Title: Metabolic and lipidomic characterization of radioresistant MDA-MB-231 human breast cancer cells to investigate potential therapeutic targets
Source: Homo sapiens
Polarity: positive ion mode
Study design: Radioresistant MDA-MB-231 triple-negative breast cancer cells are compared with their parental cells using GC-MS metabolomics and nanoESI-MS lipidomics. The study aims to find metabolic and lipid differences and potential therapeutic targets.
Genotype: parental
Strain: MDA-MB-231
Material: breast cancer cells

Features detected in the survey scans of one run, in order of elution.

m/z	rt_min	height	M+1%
1042.3	0.74	2.2e4	-
609.2	0.74	2.2e4	-
835.0	0.74	2.0e4	-
687.5	0.74	1.7e4	-
730.5	0.74	1.7e4	-
754.5	0.74	1.7e4	-
747.5	0.74	2.0e4	-
583.1	0.74	1.6e4	-
579.9	0.74	1.9e4	-
772.6	0.74	1.9e4	-
769.4	0.74	1.8e4	79
770.5	0.74	1.6e4	-
532.2	0.74	3.2e4	-
896.0	0.74	3.0e4	-
733.9	0.74	2.4e4	-
579.5	0.74	2.0e4	-
719.9	0.74	2.0e4	-
687.6	0.74	1.8e4	-
718.4	0.75	2.7e4	-
532.3	0.75	2.5e4	-
780.4	0.75	1.8e4	-
945.3	0.75	1.8e4	-
641.7	0.75	1.8e4	-
576.2	0.75	1.7e4	-
1037.7	0.75	1.6e4	-
818.4	0.75	3.4e4	-
671.3	0.75	2.0e4	-
719.5	0.75	2.2e4	-
830.1	0.75	2.2e4	-
797.5	0.75	2.1e4	-
1055.8	0.75	1.9e4	85
600.7	0.75	1.9e4	-
627.1	0.75	1.8e4	-
896.9	0.75	1.7e4	-
685.7	0.75	1.6e4	-
684.1	0.75	2.1e4	-
687.2	0.75	1.9e4	-
1014.2	0.75	2.6e4	-
782.7	0.75	2.5e4	-
748.6	0.75	2.1e4	-
